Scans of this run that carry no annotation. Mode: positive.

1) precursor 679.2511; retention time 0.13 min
Peak|MZ|Relative intensity
1|337.1046|57
2|338.1074|13
3|365.1364|100
4|366.1397|27
5|367.1439|2

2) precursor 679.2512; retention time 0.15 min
Peak|MZ|Relative intensity
1|337.1050|54
2|338.1087|8
3|339.1136|2
4|365.1364|100
5|366.1406|24
6|367.1414|4
7|391.0881|2

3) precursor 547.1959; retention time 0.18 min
Peak|MZ|Relative intensity
1|233.0790|14
2|337.1054|100
3|338.1089|21
4|339.1075|3

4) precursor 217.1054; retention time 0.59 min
Peak|MZ|Relative intensity
1|105.0352|13
2|160.9926|7
3|173.1068|5
4|179.0014|11
5|197.0119|10
6|198.0151|5
7|215.0229|23
8|215.1294|21
9|217.1048|100

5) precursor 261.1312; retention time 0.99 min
Peak|MZ|Relative intensity
1|118.0466|20
2|125.0971|17
3|127.0526|17
4|144.0616|11
5|162.0812|13
6|171.0869|94
7|180.0920|44
8|199.0653|25
9|217.0755|44
10|261.1316|100

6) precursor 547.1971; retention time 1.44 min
Peak|MZ|Relative intensity
1|233.0785|15
2|234.0820|2
3|337.1062|100
4|338.1104|19
5|339.1071|2

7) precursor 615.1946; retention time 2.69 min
Peak|MZ|Relative intensity
1|301.0775|14
2|302.0746|2
3|337.1092|100
4|338.1125|22
5|339.1156|4

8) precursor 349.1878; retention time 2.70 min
Peak|MZ|Relative intensity
1|149.0613|4
2|167.0725|4
3|195.0817|5
4|196.0911|4
5|197.0998|4
6|239.1088|10
7|255.1030|5
8|283.0976|8
9|315.1295|4
10|349.1872|100

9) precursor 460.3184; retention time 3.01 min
Peak|MZ|Relative intensity
1|89.0609|18
2|133.0878|21
3|177.1155|14
4|213.0447|14
5|231.0569|45
6|247.0882|22
7|249.0676|90
8|287.0850|54
9|305.0966|100
10|458.1918|17

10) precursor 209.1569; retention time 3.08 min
Peak|MZ|Relative intensity
1|77.0412|8
2|91.0540|9
3|93.0721|10
4|105.0350|100
5|105.0723|8
6|123.0813|10
7|133.1048|13
8|149.0618|51
9|149.0970|11
10|166.0885|13

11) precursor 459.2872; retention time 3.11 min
Peak|MZ|Relative intensity
1|87.0465|5
2|89.0610|100
3|90.0648|5
4|107.0710|5
5|133.0881|97
6|134.0921|5
7|149.0622|4
8|177.1137|16
9|233.0762|5
10|249.1187|4

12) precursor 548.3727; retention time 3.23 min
Peak|MZ|Relative intensity
1|89.0611|14
2|133.0879|26
3|177.1154|12
4|233.0833|17
5|307.1555|11
6|323.1531|8
7|337.1106|100
8|338.1119|24
9|503.3118|9
10|548.3692|13

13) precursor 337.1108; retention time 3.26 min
Peak|MZ|Relative intensity
1|98.9759|7
2|128.9887|7
3|158.9992|5
4|159.0843|7
5|167.0730|14
6|187.0791|8
7|249.1168|20
8|335.1520|7
9|335.1907|6
10|337.1105|100

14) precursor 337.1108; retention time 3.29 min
Peak|MZ|Relative intensity
1|98.9767|14
2|159.0829|12
3|167.0737|23
4|170.9983|9
5|187.0785|9
6|229.0423|13
7|249.1184|33
8|250.1207|8
9|335.1497|9
10|337.1116|100

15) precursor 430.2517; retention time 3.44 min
Peak|MZ|Relative intensity
1|81.0722|4
2|102.0931|7
3|115.0412|16
4|123.1194|15
5|159.0689|35
6|216.1273|100
7|217.1296|12
8|242.1439|8
9|319.1134|5
10|430.2507|14

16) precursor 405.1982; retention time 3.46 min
Peak|MZ|Relative intensity
1|105.0348|4
2|107.0520|5
3|151.0784|4
4|161.0616|8
5|163.0795|10
6|167.0741|100
7|168.0780|10
8|179.0735|6
9|181.0892|8
10|193.0896|7

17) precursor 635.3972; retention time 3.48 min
Peak|MZ|Relative intensity
1|89.0619|85
2|133.0887|100
3|177.1159|41
4|291.1258|35
5|307.1607|22
6|321.1380|43
7|323.1536|47
8|337.1101|50
9|351.1830|20
10|365.1442|20

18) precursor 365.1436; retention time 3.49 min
Peak|MZ|Relative intensity
1|105.0363|10
2|137.0612|7
3|149.0661|9
4|167.0754|6
5|215.0616|5
6|229.0840|6
7|312.1309|5
8|349.2050|17
9|363.1795|5
10|365.1439|100

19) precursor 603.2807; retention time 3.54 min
Peak|MZ|Relative intensity
1|227.0634|6
2|245.0748|25
3|246.0774|3
4|263.0856|55
5|264.0892|6
6|281.0964|4
7|415.1723|100
8|416.1759|21
9|417.1764|4
10|433.1827|5

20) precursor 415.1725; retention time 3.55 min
Peak|MZ|Relative intensity
1|189.0474|5
2|209.0527|5
3|227.0636|32
4|245.0749|89
5|246.0785|7
6|263.0853|100
7|264.0885|7
8|265.0865|3
9|281.0965|6
10|415.1695|7

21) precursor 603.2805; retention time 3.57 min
Peak|MZ|Relative intensity
1|181.0524|9
2|245.0749|25
3|263.0861|73
4|265.1481|9
5|281.0977|7
6|307.1574|10
7|337.1106|7
8|365.1435|15
9|415.1728|100
10|416.1761|24

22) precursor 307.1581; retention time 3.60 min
Peak|MZ|Relative intensity
1|105.0374|3
2|107.0493|5
3|109.1032|3
4|149.1022|4
5|158.9980|3
6|245.0718|3
7|263.0857|3
8|289.1482|7
9|305.1419|3
10|307.1588|100

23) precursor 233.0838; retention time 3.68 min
Peak|MZ|Relative intensity
1|105.0366|62
2|106.0398|41
3|179.0063|25
4|180.0110|23
5|197.0168|59
6|198.0213|20
7|215.0278|100
8|216.0313|40
9|219.0207|23
10|233.0830|81

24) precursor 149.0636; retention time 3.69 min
Peak|MZ|Relative intensity
1|77.0409|23
2|95.0516|31
3|96.0554|2
4|105.0379|100
5|106.0404|9
6|149.0638|17

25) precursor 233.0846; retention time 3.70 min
Peak|MZ|Relative intensity
1|105.0372|81
2|106.0411|25
3|160.9940|20
4|179.0070|41
5|180.0094|22
6|197.0176|64
7|198.0211|31
8|215.0281|100
9|216.0307|52
10|233.0854|70

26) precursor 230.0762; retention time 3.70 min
Peak|MZ|Relative intensity
1|77.0405|6
2|95.0516|10
3|105.0365|100
4|106.0397|9
5|149.0638|67
6|150.0666|8
7|160.9952|9
8|179.0067|23
9|197.0176|41
10|215.0284|60

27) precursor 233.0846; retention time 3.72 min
Peak|MZ|Relative intensity
1|95.0518|18
2|105.0374|61
3|106.0409|18
4|179.0055|39
5|197.0166|56
6|198.0212|25
7|215.0280|100
8|216.0333|29
9|219.0207|18
10|233.0849|58

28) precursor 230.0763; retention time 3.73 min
Peak|MZ|Relative intensity
1|77.0410|6
2|95.0516|8
3|105.0364|100
4|106.0400|6
5|149.0639|63
6|150.0672|6
7|160.9964|10
8|179.0071|21
9|197.0174|39
10|215.0284|55

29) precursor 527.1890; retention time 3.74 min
Peak|MZ|Relative intensity
1|140.0505|3
2|153.0586|10
3|154.0658|3
4|155.0737|4
5|181.0542|100
6|182.0574|10
7|185.0857|24
8|186.0892|3
9|199.0657|5
10|325.1006|6

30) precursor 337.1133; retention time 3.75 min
Peak|MZ|Relative intensity
1|105.0361|100
2|149.0635|21
3|163.0314|19
4|179.0059|26
5|181.0439|16
6|197.0175|45
7|215.0280|76
8|230.0766|99
9|267.0613|37
10|285.0717|51

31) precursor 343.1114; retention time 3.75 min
Peak|MZ|Relative intensity
1|105.0361|100
2|106.0390|4
3|137.0618|5
4|149.0634|15
5|163.0798|95
6|164.0833|11
7|181.0540|21
8|239.0073|6
9|265.0217|4
10|283.0325|14

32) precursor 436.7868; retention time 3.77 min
Peak|MZ|Relative intensity
1|89.0623|59
2|105.0355|37
3|133.0889|75
4|181.0542|23
5|212.9900|27
6|233.0841|47
7|239.0061|64
8|245.0769|24
9|265.0210|25
10|283.0340|100

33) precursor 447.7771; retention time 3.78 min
Peak|MZ|Relative intensity
1|89.0612|47
2|105.0368|20
3|133.0885|41
4|149.0637|21
5|177.1132|19
6|233.0838|100
7|234.0877|85
8|235.0896|52
9|240.1205|19
10|277.1031|19

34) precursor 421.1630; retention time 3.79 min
Peak|MZ|Relative intensity
1|105.0362|26
2|149.0634|100
3|150.0656|7
4|211.0694|9
5|211.1019|15
6|215.0277|7
7|229.0793|35
8|247.0913|84
9|248.0953|7
10|421.1643|17

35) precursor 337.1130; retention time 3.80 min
Peak|MZ|Relative intensity
1|105.0362|64
2|149.0637|20
3|179.0053|22
4|181.0470|22
5|197.0161|37
6|215.0275|57
7|230.0756|45
8|285.0733|23
9|335.1924|35
10|337.1136|100

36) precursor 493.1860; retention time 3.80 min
Peak|MZ|Relative intensity
1|151.0425|6
2|267.0595|5
3|267.1256|8
4|273.1083|5
5|283.0925|18
6|283.1591|8
7|285.0709|7
8|301.1023|100
9|302.1058|11
10|319.1144|26

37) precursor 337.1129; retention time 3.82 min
Peak|MZ|Relative intensity
1|105.0362|30
2|197.0166|31
3|215.0280|36
4|221.0860|13
5|230.0746|17
6|251.1301|14
7|267.0634|14
8|285.0725|24
9|335.1907|89
10|337.1128|100

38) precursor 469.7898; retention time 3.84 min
Peak|MZ|Relative intensity
1|89.0613|47
2|131.0876|23
3|133.0905|46
4|149.0639|39
5|177.1163|44
6|215.0293|25
7|233.0847|36
8|261.1166|49
9|285.0747|27
10|467.2712|100

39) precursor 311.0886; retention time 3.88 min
Peak|MZ|Relative intensity
1|92.0517|23
2|108.0470|39
3|154.0650|11
4|155.0723|7
5|156.0154|40
6|156.0808|100
7|173.0629|7
8|218.0285|8
9|245.1095|11
10|311.0885|18

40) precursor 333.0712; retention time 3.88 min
Peak|MZ|Relative intensity
1|105.0360|28
2|106.0408|3
3|149.0637|100
4|150.0671|13
5|197.0159|3
6|215.0284|5
7|333.0697|3

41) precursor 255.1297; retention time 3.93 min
Peak|MZ|Relative intensity
1|95.0877|9
2|105.0359|70
3|106.0403|10
4|121.0320|20
5|149.0632|100
6|150.0694|9
7|151.0769|8
8|169.0914|9
9|179.0740|7
10|197.0191|9

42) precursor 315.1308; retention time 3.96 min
Peak|MZ|Relative intensity
1|105.0360|41
2|106.0391|3
3|107.0515|14
4|133.0680|4
5|149.0637|100
6|150.0668|9

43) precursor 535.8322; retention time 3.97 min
Peak|MZ|Relative intensity
1|89.0616|56
2|102.0698|15
3|124.0849|25
4|133.0892|100
5|144.0827|16
6|177.1177|39
7|325.1344|60
8|337.1150|37
9|533.2737|16
10|533.3080|18

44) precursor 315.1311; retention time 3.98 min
Peak|MZ|Relative intensity
1|105.0362|41
2|106.0397|2
3|107.0520|3
4|149.0637|100
5|150.0669|10

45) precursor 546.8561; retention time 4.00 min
Peak|MZ|Relative intensity
1|89.0616|6
2|133.0898|8
3|177.1174|5
4|233.0848|13
5|234.0881|3
6|335.1903|3
7|337.1133|100
8|338.1177|18
9|339.1191|3

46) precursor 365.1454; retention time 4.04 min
Peak|MZ|Relative intensity
1|105.0350|19
2|149.0648|20
3|215.0276|22
4|251.1300|10
5|285.0707|11
6|335.1905|10
7|349.2128|12
8|363.1870|31
9|363.2228|15
10|365.1447|100

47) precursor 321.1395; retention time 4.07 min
Peak|MZ|Relative intensity
1|95.0525|6
2|105.0374|15
3|149.0633|6
4|163.0325|5
5|179.0091|8
6|205.0897|5
7|215.0304|10
8|306.2145|5
9|319.2036|6
10|321.1391|100

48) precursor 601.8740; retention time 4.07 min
Peak|MZ|Relative intensity
1|89.0615|42
2|133.0893|100
3|144.0810|25
4|166.0932|18
5|177.1161|36
6|221.1458|15
7|291.1639|16
8|337.1143|20
9|365.1451|20
10|407.0675|25

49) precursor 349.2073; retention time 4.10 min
Peak|MZ|Relative intensity
1|105.0367|7
2|107.0890|8
3|123.0834|5
4|125.0633|5
5|149.0658|4
6|153.0971|8
7|181.0529|7
8|245.1227|16
9|347.1913|7
10|349.2070|100

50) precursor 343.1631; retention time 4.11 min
Peak|MZ|Relative intensity
1|105.0363|100
2|106.0395|7
3|133.1034|4
4|137.1015|4
5|139.0797|4
6|153.0960|5
7|155.1121|4
8|163.0798|98
9|164.0817|11
10|215.0284|3

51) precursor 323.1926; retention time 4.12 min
Peak|MZ|Relative intensity
1|79.0567|6
2|105.0697|5
3|123.0828|6
4|135.0847|8
5|159.0848|6
6|215.0268|11
7|249.1522|24
8|321.1387|10
9|321.1778|16
10|323.1907|100

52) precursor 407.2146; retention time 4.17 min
Peak|MZ|Relative intensity
1|105.0367|12
2|149.0633|19
3|251.1323|100
4|257.0487|20
5|265.1472|9
6|285.0729|9
7|293.1443|23
8|405.1972|16
9|405.2337|14
10|407.2196|72

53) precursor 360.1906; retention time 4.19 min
Peak|MZ|Relative intensity
1|105.0363|86
2|106.0386|10
3|123.0819|5
4|125.0975|7
5|149.0991|6
6|163.0799|100
7|164.0815|8
8|197.0152|6
9|215.0278|3
10|291.2003|3

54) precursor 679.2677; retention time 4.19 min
Peak|MZ|Relative intensity
1|89.0622|5
2|133.0899|9
3|177.1175|4
4|337.1137|55
5|338.1166|10
6|363.1925|4
7|365.1456|100
8|365.2030|7
9|366.1487|24
10|367.1507|3

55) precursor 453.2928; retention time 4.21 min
Peak|MZ|Relative intensity
1|155.1093|6
2|181.0556|6
3|233.0857|7
4|247.0927|12
5|251.1327|6
6|433.2638|6
7|435.2786|9
8|450.2694|9
9|451.2777|100
10|453.2927|95

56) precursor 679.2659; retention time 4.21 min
Peak|MZ|Relative intensity
1|337.1128|59
2|338.1158|10
3|351.2224|6
4|363.1881|4
5|365.1458|100
6|365.1995|8
7|366.1520|20
8|367.1516|4
9|367.2200|5
10|679.2566|11

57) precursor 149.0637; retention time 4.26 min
Peak|MZ|Relative intensity
1|77.0410|23
2|78.0426|4
3|91.0560|2
4|95.0515|32
5|96.0563|2
6|105.0387|100
7|106.0394|11
8|149.0647|19

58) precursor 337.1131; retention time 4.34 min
Peak|MZ|Relative intensity
1|105.0356|2
2|197.0173|3
3|215.0288|3
4|335.1909|100
5|337.1123|23

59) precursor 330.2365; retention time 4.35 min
Peak|MZ|Relative intensity
1|105.0357|24
2|121.1033|2
3|125.0626|6
4|127.1154|4
5|149.0634|100
6|150.0658|6
7|155.1088|2
8|163.1162|4
9|191.1124|4
10|209.1229|18

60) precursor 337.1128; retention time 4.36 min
Peak|MZ|Relative intensity
1|105.0368|7
2|133.1045|2
3|145.1048|3
4|149.0649|4
5|151.1164|2
6|167.0749|11
7|215.0275|5
8|335.1914|100
9|337.1127|62

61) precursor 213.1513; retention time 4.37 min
Peak|MZ|Relative intensity
1|77.0408|6
2|95.0516|13
3|97.0675|3
4|105.0360|100
5|106.0411|9
6|107.0880|4
7|109.0686|2
8|133.1066|3
9|149.0632|51
10|150.0667|7

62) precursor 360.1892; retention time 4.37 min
Peak|MZ|Relative intensity
1|93.0744|6
2|105.0361|91
3|106.0387|7
4|121.1040|6
5|149.0622|5
6|163.0793|100
7|164.0836|10
8|179.1117|5
9|209.1250|5
10|215.0281|6

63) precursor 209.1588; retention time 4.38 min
Peak|MZ|Relative intensity
1|77.0405|6
2|93.0715|4
3|95.0516|15
4|105.0364|100
5|105.0725|4
6|106.0411|6
7|107.0880|3
8|149.0637|47

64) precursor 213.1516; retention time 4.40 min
Peak|MZ|Relative intensity
1|77.0408|4
2|91.0562|4
3|95.0522|15
4|105.0362|100
5|105.0681|3
6|106.0403|5
7|107.0885|2
8|133.1045|3
9|149.0632|41
10|150.0657|6

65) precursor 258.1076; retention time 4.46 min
Peak|MZ|Relative intensity
1|95.0520|3
2|105.0359|100
3|106.0397|7
4|160.9938|5
5|163.0792|45
6|164.0829|4
7|179.0049|9
8|197.0178|18
9|215.0275|25
10|233.0408|2

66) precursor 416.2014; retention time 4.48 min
Peak|MZ|Relative intensity
1|89.0613|3
2|99.0471|10
3|105.0363|14
4|125.0989|3
5|145.0527|6
6|149.0632|100
7|150.0668|8
8|193.0883|3
9|215.0229|3
10|233.1072|7

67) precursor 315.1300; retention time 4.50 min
Peak|MZ|Relative intensity
1|105.0359|33
2|106.0393|2
3|149.0632|100
4|150.0673|10
5|212.2069|3

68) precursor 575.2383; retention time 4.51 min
Peak|MZ|Relative intensity
1|261.1156|44
2|262.1186|8
3|337.1126|100
4|338.1153|20

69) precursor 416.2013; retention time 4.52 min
Peak|MZ|Relative intensity
1|105.0354|61
2|149.0629|57
3|179.0054|15
4|197.0170|21
5|215.0262|32
6|258.1063|15
7|295.0943|16
8|296.1066|100
9|313.1040|22
10|399.1207|18

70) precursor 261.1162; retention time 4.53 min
Peak|MZ|Relative intensity
1|105.0362|18
2|106.0400|8
3|160.9947|7
4|179.0046|17
5|197.0159|27
6|198.0208|8
7|215.0279|37
8|216.0323|16
9|219.0210|6
10|261.1160|100

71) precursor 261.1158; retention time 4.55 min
Peak|MZ|Relative intensity
1|105.0362|17
2|106.0384|6
3|160.9949|5
4|179.0065|14
5|180.0117|5
6|197.0166|24
7|198.0194|4
8|215.0281|35
9|216.0313|15
10|261.1166|100

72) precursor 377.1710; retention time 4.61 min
Peak|MZ|Relative intensity
1|105.0358|23
2|179.0061|23
3|197.0172|38
4|197.0883|21
5|206.0933|11
6|209.0733|10
7|215.0279|59
8|258.1078|100
9|295.0927|48
10|313.1035|27

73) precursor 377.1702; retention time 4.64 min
Peak|MZ|Relative intensity
1|105.0358|27
2|179.0060|24
3|197.0166|39
4|197.0877|23
5|206.0930|15
6|209.0742|12
7|215.0274|72
8|258.1077|100
9|295.0921|54
10|313.1028|30

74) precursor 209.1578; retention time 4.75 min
Peak|MZ|Relative intensity
1|77.0403|2
2|95.0498|11
3|105.0357|100
4|106.0384|2
5|149.0628|44
6|169.0796|2
7|193.0770|3

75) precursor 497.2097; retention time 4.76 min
Peak|MZ|Relative intensity
1|117.0712|3
2|175.1157|6
3|259.0990|13
4|261.1145|100
5|262.1189|11
6|317.1432|4
7|377.1631|7
8|437.1861|12
9|438.1862|4
10|497.2081|14

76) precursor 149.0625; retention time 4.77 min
Peak|MZ|Relative intensity
1|77.0400|25
2|95.0507|34
3|105.0366|100
4|106.0409|5
5|149.0614|13

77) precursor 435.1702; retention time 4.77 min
Peak|MZ|Relative intensity
1|131.0876|2
2|133.1037|2
3|175.1147|10
4|235.1371|16
5|236.1406|3
6|317.1405|3
7|377.1629|8
8|433.2281|1
9|433.2655|2
10|435.1701|100

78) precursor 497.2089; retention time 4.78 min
Peak|MZ|Relative intensity
1|117.0724|6
2|175.1157|9
3|259.0987|94
4|260.1027|12
5|261.1144|100
6|262.1172|10
7|317.1413|6
8|377.1628|12
9|437.1863|18
10|497.2071|20

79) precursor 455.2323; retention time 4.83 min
Peak|MZ|Relative intensity
1|125.0990|7
2|149.0624|7
3|189.1134|4
4|211.0973|18
5|245.1432|12
6|267.1229|19
7|268.1284|5
8|452.2818|6
9|453.2886|5
10|455.2326|100

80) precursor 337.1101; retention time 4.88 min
Peak|MZ|Relative intensity
1|95.0865|5
2|105.0356|5
3|133.1032|8
4|139.1189|7
5|197.0164|10
6|215.0254|14
7|215.0677|5
8|245.0741|4
9|335.1898|12
10|337.1093|100

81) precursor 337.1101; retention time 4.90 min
Peak|MZ|Relative intensity
1|95.0515|7
2|105.0356|13
3|135.0822|5
4|153.0963|5
5|179.0057|10
6|197.0144|6
7|215.0264|10
8|335.1888|12
9|335.2222|9
10|337.1104|100

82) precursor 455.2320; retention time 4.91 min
Peak|MZ|Relative intensity
1|105.0351|6
2|139.0780|6
3|149.0629|15
4|207.1406|5
5|215.0253|5
6|285.1073|8
7|452.2799|9
8|453.2439|6
9|453.2885|16
10|455.2331|100

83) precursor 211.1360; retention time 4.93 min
Peak|MZ|Relative intensity
1|77.0396|5
2|81.0708|4
3|91.0528|2
4|95.0502|10
5|105.0350|100
6|106.0387|7
7|119.0891|3
8|149.0622|55
9|150.0658|4

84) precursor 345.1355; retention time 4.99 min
Peak|MZ|Relative intensity
1|105.0351|100
2|106.0366|9
3|109.1043|5
4|135.0450|14
5|163.0779|81
6|164.0801|13
7|179.0713|12
8|193.1230|9
9|293.2155|8
10|345.1369|11

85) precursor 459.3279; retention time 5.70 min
Peak|MZ|Relative intensity
1|105.0333|4
2|121.1005|2
3|125.0966|2
4|149.0627|2
5|163.0776|2
6|197.0136|2
7|249.1154|2
8|457.2611|3
9|457.3116|22
10|459.3281|100

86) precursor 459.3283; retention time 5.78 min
Peak|MZ|Relative intensity
1|95.0842|4
2|105.0332|5
3|119.0857|6
4|135.0809|10
5|137.1322|5
6|149.0598|4
7|159.1144|4
8|233.0781|5
9|457.3127|42
10|459.3264|100

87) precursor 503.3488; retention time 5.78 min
Peak|MZ|Relative intensity
1|121.0997|4
2|149.0592|10
3|189.1127|3
4|215.0224|4
5|259.1309|6
6|261.1088|9
7|262.1122|4
8|317.1734|7
9|501.3353|40
10|503.3514|100

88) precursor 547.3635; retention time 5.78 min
Peak|MZ|Relative intensity
1|109.1034|4
2|125.0934|4
3|189.1145|4
4|233.0784|29
5|261.1106|6
6|335.2171|7
7|337.1047|100
8|337.2305|4
9|338.1072|24
10|545.3572|44

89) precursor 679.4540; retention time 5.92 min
Peak|MZ|Relative intensity
1|335.2184|11
2|337.1024|37
3|338.1042|7
4|365.1342|92
5|365.2306|6
6|366.1363|20
7|367.1525|10
8|367.2064|14
9|677.4393|10
10|679.4552|100

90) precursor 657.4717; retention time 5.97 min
Peak|MZ|Relative intensity
1|189.1108|13
2|227.1262|30
3|337.1028|54
4|338.1061|100
5|339.1083|98
6|340.1110|50
7|397.2182|13
8|469.0424|11
9|469.2387|19
10|619.2169|19

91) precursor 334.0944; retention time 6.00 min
Peak|MZ|Relative intensity
1|105.0328|33
2|106.0363|2
3|149.0588|100
4|150.0623|11
5|179.0007|2
6|197.0109|4
7|215.0210|6

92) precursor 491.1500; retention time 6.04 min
Peak|MZ|Relative intensity
1|105.0326|36
2|149.0587|58
3|215.0215|9
4|285.0622|9
5|334.0941|100
6|335.0967|10
7|371.0772|12
8|389.0876|8
9|475.1024|26
10|476.1060|8

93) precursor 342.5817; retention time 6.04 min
Peak|MZ|Relative intensity
1|105.0326|100
2|149.0585|62
3|150.0621|8
4|150.9825|19
5|163.0739|11
6|168.9930|8
7|195.0092|9
8|212.9828|18
9|238.9977|21
10|283.0236|19

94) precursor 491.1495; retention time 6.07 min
Peak|MZ|Relative intensity
1|105.0326|40
2|149.0585|60
3|215.0204|9
4|285.0621|9
5|334.0938|100
6|335.0972|10
7|371.0760|11
8|389.0875|8
9|475.1020|25
10|476.1071|7

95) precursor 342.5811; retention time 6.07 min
Peak|MZ|Relative intensity
1|105.0326|100
2|106.0364|9
3|149.0584|52
4|150.9822|10
5|163.0739|32
6|168.9943|8
7|195.0082|6
8|212.9834|10
9|238.9978|11
10|283.0228|15

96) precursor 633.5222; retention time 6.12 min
Peak|MZ|Relative intensity
1|105.0321|6
2|149.0581|100
3|150.0615|10
4|263.2361|7
5|279.2299|7
6|281.2453|16
7|299.2538|12
8|334.0916|5
9|337.1019|26
10|338.1058|5

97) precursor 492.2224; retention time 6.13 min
Peak|MZ|Relative intensity
1|105.0323|47
2|149.0582|67
3|215.0216|11
4|285.0605|10
5|334.0932|100
6|335.0968|12
7|371.0761|14
8|389.0873|11
9|475.1016|26
10|476.1029|9

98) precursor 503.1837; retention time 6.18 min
Peak|MZ|Relative intensity
1|99.0426|3
2|105.0321|13
3|149.0580|100
4|150.0610|11
5|193.0837|5
6|282.0804|4
7|337.1229|3
8|501.3258|3

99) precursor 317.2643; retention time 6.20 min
Peak|MZ|Relative intensity
1|81.0691|2
2|95.0840|4
3|105.0321|38
4|106.0357|3
5|109.0998|3
6|149.0579|100
7|150.0611|10

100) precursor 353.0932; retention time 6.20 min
Peak|MZ|Relative intensity
1|105.0345|11
2|123.0402|7
3|128.1411|19
4|142.1574|9
5|149.0563|17
6|233.0751|100
7|296.2560|16
8|319.2248|8
9|337.1960|10
10|351.2075|9

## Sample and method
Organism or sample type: Homo sapiens
MS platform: maXis
Preparation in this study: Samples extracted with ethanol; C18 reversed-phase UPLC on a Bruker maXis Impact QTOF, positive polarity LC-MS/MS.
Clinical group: healthy late preterm infant
Method: C18 RP-UPLC maXis Impact positive mode
Material: oral cavity swab
